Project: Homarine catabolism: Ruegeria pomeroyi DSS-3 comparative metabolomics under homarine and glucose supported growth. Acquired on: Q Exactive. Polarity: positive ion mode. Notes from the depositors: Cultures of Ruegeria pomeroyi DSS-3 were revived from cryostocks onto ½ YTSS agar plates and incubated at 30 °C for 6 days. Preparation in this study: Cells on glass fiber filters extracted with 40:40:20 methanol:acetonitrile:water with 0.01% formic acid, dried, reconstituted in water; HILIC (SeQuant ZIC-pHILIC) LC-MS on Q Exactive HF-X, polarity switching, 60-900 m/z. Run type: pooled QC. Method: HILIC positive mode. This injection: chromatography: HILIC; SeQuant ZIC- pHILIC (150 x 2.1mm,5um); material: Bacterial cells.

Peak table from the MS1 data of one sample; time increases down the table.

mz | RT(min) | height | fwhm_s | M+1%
149.1120 | 15.93 | 2.6e4 | 83 | -
138.0912 | 15.95 | 4.3e4 | 2 | -
60.0581 | 15.96 | 5.0e4 | 7 | -
111.0686 | 16.00 | 3.7e4 | 8 | -
218.9363 | 16.00 | 2.6e4 | 117 | -
141.1133 | 16.06 | 4.8e4 | 5 | -
75.1004 | 16.07 | 6.8e4 | 332 | -
162.1103 | 16.08 | 2.0e4 | 86 | -
111.0686 | 16.09 | 3.9e4 | 4 | -
138.0912 | 16.09 | 3.8e4 | 1 | -
179.1116 | 16.09 | 3.0e4 | 93 | -
111.0686 | 16.13 | 4.1e4 | 4 | -
60.0581 | 16.15 | 5.4e4 | 4 | -
166.1354 | 16.18 | 6.2e4 | 97 | -
138.0912 | 16.18 | 4.1e4 | 3 | -
217.9499 | 16.18 | 1.8e4 | 149 | -
141.1133 | 16.21 | 5.4e4 | 24 | -
95.0244 | 16.24 | 5.9e4 | 291 | -
166.1389 | 16.24 | 2.0e4 | 74 | -
111.0686 | 16.26 | 4.4e4 | 9 | -
138.0912 | 16.27 | 4.4e4 | 5 | -
138.0912 | 16.30 | 4.3e4 | 7 | -
111.0686 | 16.34 | 5.1e4 | 3 | -
107.9671 | 16.34 | 2.7e4 | 145 | -
100.0761 | 16.35 | 8.4e4 | 29 | -
75.1004 | 16.38 | 6.4e4 | 229 | -
164.9298 | 16.44 | 3.5e4 | 117 | -
234.9176 | 16.44 | 2.0e4 | 129 | -
168.9459 | 16.54 | 3.0e4 | 159 | -
140.9590 | 16.54 | 2.7e4 | 146 | -
111.0686 | 16.55 | 5.3e4 | 13 | -
141.1134 | 16.58 | 4.9e4 | 15 | -
80.0501 | 16.63 | 5.0e4 | 74 | -
857.2694 | 16.64 | 2.9e4 | 14 | 52
202.9215 | 16.70 | 5.2e4 | 103 | -
252.0453 | 16.75 | 2.2e4 | 23 | -
100.0761 | 16.78 | 8.6e4 | 38 | -
236.0717 | 16.79 | 2.6e4 | 117 | -
141.1133 | 16.83 | 4.9e4 | 9 | -
654.2251 | 16.87 | 2.2e4 | 11 | -
204.1341 | 16.88 | 2.4e4 | 19 | -
218.1497 | 16.92 | 9.5e4 | 23 | -
91.0547 | 16.93 | 8.8e4 | 1 | -
111.0686 | 16.93 | 7.5e4 | 30 | -
62.9824 | 16.94 | 7.9e4 | 117 | -
138.0912 | 16.95 | 4.7e4 | 19 | -
78.9563 | 16.95 | 4.1e4 | 117 | -
138.0913 | 16.97 | 5.0e4 | 354 | -
240.1317 | 16.98 | 2.0e4 | 21 | -
144.9274 | 16.99 | 1.1e5 | 117 | -
155.1178 | 16.99 | 3.1e4 | 26 | -
111.0685 | 17.12 | 7.1e4 | 4 | -
98.0717 | 17.15 | 1.4e5 | 1 | -
117.0660 | 17.15 | 1.4e5 | 1 | -
115.0868 | 17.15 | 1.3e5 | 1 | -
262.8877 | 17.15 | 1.1e5 | 1 | -
127.0866 | 17.15 | 1.1e5 | 1 | -
136.0617 | 17.15 | 1.0e5 | 97 | -
113.0711 | 17.15 | 1.0e5 | 1 | -
99.0557 | 17.15 | 9.3e4 | 1 | -
109.0763 | 17.15 | 9.1e4 | 1 | -
129.1023 | 17.15 | 8.8e4 | 1 | -
113.1076 | 17.15 | 8.2e4 | 1 | -
144.0654 | 17.15 | 8.2e4 | 2 | -
140.0817 | 17.15 | 8.2e4 | 1 | -
131.0815 | 17.15 | 7.3e4 | 2 | -
124.0870 | 17.15 | 6.9e4 | 1 | -
114.0664 | 17.15 | 6.3e4 | 1 | -
111.0555 | 17.15 | 6.1e4 | 5 | -
100.0509 | 17.15 | 5.7e4 | 1 | -
99.0921 | 17.15 | 5.5e4 | 2 | -
126.0662 | 17.15 | 5.5e4 | 1 | -
122.0714 | 17.15 | 5.3e4 | 2 | -
112.0871 | 17.15 | 5.2e4 | 1 | -
156.0767 | 17.15 | 5.0e4 | 256 | -
123.0554 | 17.15 | 4.9e4 | 3 | -
110.0715 | 17.15 | 4.6e4 | 2 | -
125.0710 | 17.15 | 4.4e4 | 1 | -
138.0661 | 17.15 | 4.0e4 | 1 | -
129.0659 | 17.15 | 4.0e4 | 1 | -
158.9124 | 17.15 | 3.8e4 | 1 | -
102.0553 | 17.15 | 3.6e4 | 1 | -
138.0549 | 17.15 | 3.6e4 | 2 | -
158.1174 | 17.15 | 3.5e4 | 1 | -
127.0502 | 17.15 | 3.5e4 | 1 | -
367.0938 | 17.15 | 3.4e4 | 1 | -
150.1025 | 17.15 | 3.0e4 | 1 | -
98.0604 | 17.15 | 3.0e4 | 1 | -
170.1286 | 17.15 | 2.9e4 | 4 | -
218.9746 | 17.15 | 2.6e4 | 2 | -
157.0971 | 17.15 | 2.2e4 | 1 | -
139.0864 | 17.15 | 2.2e4 | 2 | -
133.0608 | 17.15 | 2.2e4 | 2 | -
270.1479 | 17.15 | 2.1e4 | 1 | -
125.0823 | 17.15 | 1.9e4 | 3 | -
220.9156 | 17.15 | 1.8e4 | 2 | -
284.8690 | 17.15 | 1.8e4 | 2 | -
131.1179 | 17.15 | 1.8e4 | 6 | -
73.0767 | 17.16 | 1.3e5 | 1 | -
153.0901 | 17.16 | 1.2e5 | 1 | -
102.0665 | 17.16 | 1.1e5 | 1 | -
89.0350 | 17.16 | 1.0e5 | 1 | -
76.0763 | 17.16 | 9.6e4 | 1 | -
117.1137 | 17.16 | 9.1e4 | 1 | -
176.1392 | 17.16 | 6.5e4 | 1 | -
90.0918 | 17.16 | 5.7e4 | 405 | -
91.0507 | 17.16 | 5.0e4 | 1 | -
146.0923 | 17.16 | 3.8e4 | 1 | -
180.1090 | 17.16 | 3.7e4 | 1 | -
103.0506 | 17.16 | 3.3e4 | 2 | -
85.0402 | 17.16 | 3.1e4 | 1 | -
88.0510 | 17.16 | 2.8e4 | 2 | -
132.0768 | 17.16 | 2.6e4 | 2 | -
92.0711 | 17.16 | 2.4e4 | 1 | -
80.9484 | 17.16 | 2.1e4 | 2 | -
115.0504 | 17.16 | 1.9e4 | 2 | -
111.0686 | 17.19 | 7.8e4 | 5 | -
133.0971 | 17.26 | 8.2e4 | 27 | -
100.0760 | 17.26 | 8.6e4 | 52 | -
116.0708 | 17.27 | 5.9e4 | 29 | -
111.0685 | 17.31 | 7.7e4 | 8 | -
111.0685 | 17.44 | 8.4e4 | 7 | -
136.9497 | 17.44 | 2.3e4 | 42 | -
80.0500 | 17.50 | 5.5e4 | 82 | -
111.0685 | 17.52 | 8.4e4 | 4 | -
111.0685 | 17.58 | 8.4e4 | 3 | -
111.0685 | 17.66 | 9.1e4 | 1 | -
100.1124 | 17.66 | 5.6e4 | 33 | -
111.0685 | 17.68 | 8.5e4 | 2 | 9
111.0685 | 17.71 | 8.8e4 | 2 | -
60.0581 | 17.73 | 8.1e4 | 95 | -
111.0685 | 17.75 | 8.7e4 | 2 | -
105.1106 | 17.75 | 1.8e4 | 37 | -
111.0685 | 17.78 | 8.8e4 | 1 | -
111.0685 | 17.80 | 9.1e4 | 3 | -
400.8871 | 17.83 | 5.5e4 | 138 | 28
111.0685 | 17.85 | 9.3e4 | 1 | -
60.0581 | 17.85 | 7.0e4 | 10 | -
111.0686 | 17.87 | 9.6e4 | 11 | -
141.1133 | 17.94 | 4.4e4 | 22 | -
111.0685 | 18.06 | 9.2e4 | 2 | -
100.1124 | 18.07 | 6.0e4 | 79 | -
158.0771 | 18.11 | 2.5e4 | 156 | -
60.0581 | 18.12 | 7.2e4 | 13 | -
396.9158 | 18.13 | 3.8e4 | 323 | -
111.0686 | 18.15 | 9.1e4 | 10 | -
141.1133 | 18.18 | 4.2e4 | 17 | -
95.0689 | 18.25 | 3.0e4 | 65 | -
111.0686 | 18.25 | 9.0e4 | 1 | -
60.0581 | 18.26 | 7.1e4 | 13 | -
111.0686 | 18.27 | 9.1e4 | 8 | -
474.8933 | 18.31 | 2.1e4 | 123 | -
102.0917 | 18.35 | 4.6e4 | 254 | -
322.9098 | 18.36 | 2.7e4 | 330 | -
111.0686 | 18.43 | 8.6e4 | 3 | -
111.0686 | 18.46 | 8.3e4 | 2 | -
88.0762 | 18.49 | 8.1e4 | 77 | -
111.0685 | 18.50 | 7.9e4 | 1 | -
111.0685 | 18.52 | 7.0e4 | 1 | -
111.0686 | 18.54 | 8.3e4 | 2 | -
141.1133 | 18.55 | 4.6e4 | 29 | -
111.0686 | 18.59 | 7.9e4 | 4 | -
111.0686 | 18.68 | 8.0e4 | 1 | -
100.0761 | 18.73 | 8.3e4 | 57 | -
111.0685 | 18.75 | 7.7e4 | 6 | -
111.0685 | 18.83 | 7.9e4 | 2 | -
141.1133 | 18.87 | 4.2e4 | 5 | -
111.0686 | 18.90 | 7.3e4 | 15 | -
391.9603 | 18.90 | 4.3e4 | 233 | -
60.0581 | 19.00 | 8.2e4 | 61 | -
100.1124 | 19.03 | 4.9e4 | 106 | -
111.0686 | 19.14 | 6.7e4 | 8 | 8
100.0761 | 19.20 | 7.9e4 | 16 | -
102.1281 | 19.21 | 5.3e4 | 13 | -
269.1250 | 19.23 | 4.0e4 | 54 | -
100.0761 | 19.26 | 8.2e4 | 6 | -
111.0686 | 19.33 | 6.7e4 | 25 | -
80.0501 | 19.33 | 5.7e4 | 88 | -
135.1016 | 19.36 | 2.0e4 | 217 | -
100.0761 | 19.41 | 8.4e4 | 12 | 7
102.0917 | 19.42 | 4.4e4 | 2 | -
87.0922 | 19.45 | 1.4e5 | 1 | -
97.0764 | 19.45 | 8.2e4 | 1 | -
111.0919 | 19.45 | 7.0e4 | 1 | -
164.9204 | 19.45 | 4.8e4 | 1 | -
103.0869 | 19.45 | 3.5e4 | 1 | -
104.1073 | 19.45 | 3.1e4 | 1 | -
115.0868 | 19.45 | 2.4e4 | 1 | -
117.1024 | 19.45 | 2.4e4 | 1 | -
127.0867 | 19.45 | 2.0e4 | 1 | -
117.0661 | 19.45 | 1.9e4 | 1 | -
122.0714 | 19.45 | 1.9e4 | 33 | -
60.0581 | 19.51 | 7.4e4 | 8 | -
128.0707 | 19.54 | 1.9e4 | 36 | -
244.9326 | 19.54 | 1.8e4 | 186 | -
130.0863 | 19.55 | 6.9e4 | 29 | -
147.1127 | 19.56 | 1.1e5 | 27 | -
60.0581 | 19.57 | 7.1e4 | 2 | -
100.0761 | 19.59 | 8.0e4 | 7 | -
84.0813 | 19.61 | 5.7e4 | 31 | -
